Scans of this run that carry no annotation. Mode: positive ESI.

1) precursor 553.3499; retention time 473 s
105.0718:21.36, 109.1004:19.65, 121.0641:20.94, 133.1030:23.50, 136.1235:20.94, 163.0744:21.79, 189.0902:21.36, 220.1322:20.08, 235.1726:19.65, 253.1014:41.87, 277.1389:21.79, 301.1781:33.33, 302.1778:24.78, 325.1847:21.36, 327.1619:20.51, 533.2465:26.49, 551.2615:100.00, 551.3358:30.76

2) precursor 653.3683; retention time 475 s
135.1199:63.53, 166.0952:57.66, 241.0512:56.46, 267.1231:61.18, 289.2467:61.18, 321.1955:64.70, 325.1748:89.41, 338.2859:58.82, 355.2450:98.84, 363.1819:58.82, 376.3281:100.00, 380.2651:61.18, 403.2656:63.53, 447.2342:61.18, 575.3040:81.13, 593.3232:57.66, 635.3334:58.82, 651.3231:67.05

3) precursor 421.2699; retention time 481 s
68.0563:36.06, 95.0870:36.06, 109.1000:63.92, 137.0931:33.62, 153.0517:100.00, 173.0873:43.43, 175.1147:45.90, 181.0777:37.70, 186.9744:36.89, 203.1070:32.79, 235.1352:34.42, 249.1147:36.06, 293.1786:33.62, 307.1155:33.62, 309.1256:34.42, 361.1992:67.24, 375.2268:35.25, 419.2754:82.76

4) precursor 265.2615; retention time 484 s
94.0672:35.89, 95.0835:70.95, 98.9789:35.89, 107.0813:34.18, 108.0902:44.43, 109.1004:64.11, 115.0225:37.60, 121.0986:100.00, 125.0982:36.74, 135.1167:41.87, 140.1045:41.87, 149.1464:46.14, 150.9403:38.45, 152.9551:46.14, 168.9565:38.45, 205.1864:46.14, 206.2026:41.87, 247.0706:37.60

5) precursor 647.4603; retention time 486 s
157.0612:9.42, 182.1404:10.58, 302.2214:9.23, 320.2256:10.00, 322.1875:9.23, 327.2124:16.74, 334.1723:9.23, 335.2220:15.97, 342.7774:10.00, 343.1923:100.00, 344.1957:31.15, 346.2538:10.19, 349.2173:10.77, 361.2038:27.88, 362.2091:10.77, 376.3212:10.77, 645.4512:12.70, 645.4711:10.58

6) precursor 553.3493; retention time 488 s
121.0989:76.58, 135.0780:100.00, 196.1670:75.00, 197.1321:89.06, 225.1240:81.24, 235.1234:85.94, 247.1525:81.24, 274.0853:81.24, 285.1646:75.00, 298.6745:76.58, 323.2598:82.82, 343.2147:89.06, 349.2561:78.12, 383.2625:78.12, 411.2134:76.58, 424.2267:84.40, 519.4811:96.93, 551.2789:75.00

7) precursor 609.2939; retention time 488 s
155.0148:39.98, 223.9697:35.14, 237.1084:29.10, 252.0919:29.70, 252.1299:30.89, 255.2334:30.29, 278.1134:31.52, 296.9091:29.10, 301.1321:32.12, 325.2095:48.48, 385.2665:46.65, 435.2136:33.32, 491.3121:33.32, 531.2403:44.23, 559.2194:45.45, 591.2627:100.00, 592.2565:34.54, 607.4030:34.54

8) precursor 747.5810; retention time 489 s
151.1514:6.02, 177.1600:6.16, 218.2081:6.02, 314.6830:6.29, 325.2065:9.10, 332.1998:5.89, 365.1682:7.23, 369.6815:6.02, 370.3286:7.36, 382.1886:7.76, 383.2944:7.09, 385.2713:100.00, 386.2738:18.47, 387.2654:7.50, 401.2463:6.16, 403.2819:9.64, 454.2231:6.43, 558.7953:6.56

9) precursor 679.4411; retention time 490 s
123.0368:54.82, 177.0915:61.68, 181.0654:65.75, 207.1734:75.39, 263.2007:65.75, 294.1935:75.39, 320.2052:60.30, 371.1534:57.54, 371.2802:56.17, 376.3132:84.97, 404.2782:58.92, 407.1166:67.13, 474.2502:60.30, 527.3120:74.01, 578.1579:57.54, 676.3916:100.00, 677.3104:58.92, 677.4132:61.68

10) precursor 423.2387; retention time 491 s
123.0412:38.40, 125.0630:70.42, 129.0903:36.01, 137.1336:36.01, 153.0523:65.59, 155.0081:100.00, 156.0183:38.40, 171.0681:40.01, 177.1260:39.21, 197.0777:46.39, 223.0661:37.60, 227.0823:46.39, 254.0308:35.21, 288.8277:36.01, 323.6586:36.01, 361.6972:40.81, 363.9568:37.60, 367.2831:38.40

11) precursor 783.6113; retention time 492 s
179.1529:3.24, 207.1419:3.51, 349.1981:3.37, 355.6998:3.03, 385.2663:12.27, 401.2397:14.90, 401.2828:4.92, 402.2439:15.10, 402.3037:3.51, 403.2804:100.00, 403.3811:3.78, 404.2847:24.21, 405.2835:10.99, 405.3429:3.71, 407.2572:5.33, 411.2828:4.79, 431.3070:4.18, 433.2809:3.84

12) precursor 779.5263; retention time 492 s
123.0810:6.06, 371.2592:6.76, 377.4146:5.36, 385.2702:27.05, 401.2419:85.64, 401.3242:6.06, 401.3860:5.25, 402.2508:18.30, 403.2825:100.00, 404.2851:22.27, 423.2215:13.87, 425.2565:5.25, 433.2661:6.06, 475.3736:5.71, 553.2643:12.94, 582.4396:5.94, 719.5146:6.06, 731.5181:5.59

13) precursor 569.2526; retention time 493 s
111.1148:78.95, 137.1311:85.94, 147.1168:75.44, 161.1299:82.47, 163.1128:100.00, 201.1640:73.68, 217.1278:82.47, 247.2089:82.47, 275.1571:87.70, 280.1528:77.20, 348.2945:82.47, 387.3230:75.44, 426.9418:82.47, 429.3387:78.95, 471.3026:80.71, 499.2336:91.21, 506.3028:77.20, 525.1871:73.68

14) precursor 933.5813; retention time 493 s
151.0415:12.54, 339.2863:30.20, 403.2755:22.22, 431.3454:11.96, 433.2697:12.82, 464.7232:11.68, 486.8108:15.38, 532.2809:11.68, 552.7758:11.96, 552.8600:14.25, 553.2564:100.00, 554.2602:51.86, 554.8696:13.39, 582.3237:16.53, 614.5291:12.25, 759.5696:11.68, 785.1017:12.25, 859.4683:11.96

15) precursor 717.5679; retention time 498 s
155.0151:7.43, 336.2156:6.89, 339.2850:53.76, 340.2915:14.73, 373.2612:8.65, 399.2048:10.41, 400.2023:8.11, 401.2466:100.00, 401.3208:10.94, 402.2495:31.62, 403.3154:13.78, 404.3075:9.19, 405.2051:10.14, 405.2938:9.05, 419.2672:7.70, 424.2205:9.33, 659.2412:7.03, 714.4126:7.16

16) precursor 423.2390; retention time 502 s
98.9827:91.45, 106.0719:38.45, 123.0409:45.30, 135.0458:47.88, 158.0957:40.18, 172.1205:43.60, 181.0837:45.30, 209.1213:39.33, 220.8948:40.18, 233.1109:79.50, 291.7263:42.72, 295.1911:100.00, 309.1712:70.10, 346.1503:50.42, 359.1080:40.18, 361.2682:40.18, 420.1947:40.18, 421.2357:48.73

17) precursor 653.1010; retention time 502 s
177.1070:2.38, 285.1584:2.01, 328.2856:2.93, 336.2804:11.25, 336.7744:4.42, 337.2678:3.50, 339.2856:100.00, 340.2871:18.03, 341.2927:2.01

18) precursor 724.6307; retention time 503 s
205.1188:19.41, 221.1717:100.00, 222.1864:26.46, 236.1611:17.94, 237.1616:20.59, 248.1584:16.76, 250.1749:84.13, 266.1719:56.79, 267.1736:19.12, 339.2832:34.42, 340.2885:18.82, 362.2982:20.00, 395.7596:14.71, 401.2467:15.88, 405.3262:20.29, 408.3021:21.18, 409.3138:20.29, 423.2227:24.71

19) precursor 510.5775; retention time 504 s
104.1074:44.64, 181.0833:42.86, 233.1359:41.08, 248.1334:48.22, 253.0960:43.75, 254.2912:44.64, 256.2660:42.86, 257.2542:75.00, 266.1366:44.64, 276.2856:41.08, 283.1362:46.44, 295.1869:45.56, 359.2525:41.08, 414.4143:42.86, 423.2263:61.64, 492.5385:61.64, 508.5514:100.00, 508.5993:45.56

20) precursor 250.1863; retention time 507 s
93.0566:32.20, 108.0553:31.35, 110.1028:35.60, 121.1021:41.53, 128.0025:37.28, 136.9317:36.45, 137.0728:35.60, 145.0671:48.32, 154.9390:100.00, 159.1161:33.89, 171.1038:45.75, 172.9521:32.20, 182.9880:30.52, 185.1320:44.07, 186.1001:28.81, 204.1163:35.60, 213.9981:24.57, 246.9961:45.75

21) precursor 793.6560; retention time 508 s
150.0910:12.15, 178.1209:21.18, 184.0726:11.35, 206.1461:8.94, 207.1527:8.53, 220.1656:25.51, 221.1729:100.00, 222.1799:15.26, 236.1604:26.42, 250.1761:97.07, 251.1821:10.24, 266.1714:39.97, 267.1729:12.65, 362.2989:35.94, 363.2993:15.26, 406.2905:14.56, 407.3134:9.03, 408.3089:16.06

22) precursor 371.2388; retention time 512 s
91.0533:64.52, 119.0825:74.22, 123.1181:79.00, 133.1007:80.67, 145.1028:66.11, 149.1319:83.85, 171.0384:100.00, 193.0575:87.11, 205.0981:66.11, 213.1629:69.33, 244.0982:67.74, 249.1085:72.56, 256.0485:80.67, 269.0966:67.74, 273.1243:75.81, 284.2850:69.33, 325.0341:67.74, 325.1740:74.22

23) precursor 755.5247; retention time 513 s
155.0061:13.37, 253.0919:8.91, 296.1966:10.34, 330.2400:9.45, 363.2309:9.63, 367.1638:9.80, 371.2245:17.11, 373.3166:15.50, 379.2598:14.61, 380.2493:12.66, 389.3423:8.56, 403.3053:8.20, 423.2247:100.00, 424.2243:14.26, 425.2281:13.20, 468.5232:8.38, 489.2503:8.20, 752.4772:8.38

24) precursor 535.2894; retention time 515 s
135.1179:72.95, 196.1512:62.16, 225.1041:56.74, 269.1530:63.53, 282.3195:100.00, 297.0305:60.79, 341.2584:56.74, 350.3372:59.47, 361.6935:75.68, 375.3334:56.74, 389.2952:64.84, 399.2914:67.58, 405.3196:56.74, 409.2520:59.47, 448.2280:62.16, 473.4056:63.53, 533.3784:64.84, 533.4233:82.42

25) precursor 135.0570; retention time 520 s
93.0682:33.33, 94.0616:32.40, 106.0762:50.00, 120.0800:38.89, 121.0866:100.00, 122.0804:42.60, 130.9239:35.18

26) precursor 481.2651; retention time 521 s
115.0760:73.14, 137.1309:67.15, 139.0089:82.08, 139.0816:76.14, 172.1152:68.65, 179.1018:65.70, 191.1761:71.64, 258.2815:65.70, 277.0627:71.64, 293.1320:67.15, 304.8883:64.20, 312.2585:67.15, 326.1727:64.20, 348.4166:65.70, 379.1130:64.20, 385.2863:62.71, 464.5338:70.14, 479.2616:100.00

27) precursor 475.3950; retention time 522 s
123.1148:44.10, 194.1238:46.07, 200.0642:45.10, 251.1325:45.10, 310.7304:54.90, 332.2977:46.07, 347.1508:57.84, 350.2766:49.00, 431.3489:46.07, 433.3934:54.90, 435.3091:70.58, 436.3287:54.90, 453.2437:50.00, 453.3317:92.14, 455.2986:49.00, 470.2654:56.84, 473.3535:56.84, 473.3974:100.00

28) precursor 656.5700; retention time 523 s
249.1873:33.71, 261.1796:28.65, 278.2107:100.00, 288.1949:33.71, 297.1671:25.27, 303.2123:23.59, 319.3006:27.53, 326.1514:25.84, 389.2249:24.71, 405.3548:27.53, 453.2864:23.02, 510.3142:23.02, 517.4681:26.96, 547.3418:23.02, 582.3617:23.02, 619.4776:23.02, 653.4470:33.71, 654.5220:24.71

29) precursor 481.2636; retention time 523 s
111.1159:21.42, 119.0817:19.20, 140.9565:19.64, 175.1050:20.09, 181.0785:25.00, 191.1075:24.55, 225.1544:20.09, 226.2493:19.64, 275.0787:19.20, 349.1938:18.30, 370.3327:23.66, 404.3136:20.53, 423.2245:32.59, 465.5290:32.15, 470.7321:20.98, 478.3543:25.90, 479.2721:100.00, 479.3233:33.47

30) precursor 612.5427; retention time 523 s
126.0552:54.25, 155.1813:50.00, 158.9604:48.93, 195.1041:47.86, 203.0852:51.07, 226.9559:70.19, 263.2487:48.93, 281.1295:55.32, 297.2012:100.00, 298.2180:59.56, 307.1483:57.42, 315.2236:52.11, 344.7226:48.93, 398.1499:53.18, 449.2992:56.38, 525.3646:53.18, 609.3785:76.60, 609.8382:62.74

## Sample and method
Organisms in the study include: Acropora, Porites
MS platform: maXis
Run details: material: coral or algae tissue disc; extract: 70% methanol; method: maXis qTOF positive mode; transect sample: A; setting: Vostok island
Project: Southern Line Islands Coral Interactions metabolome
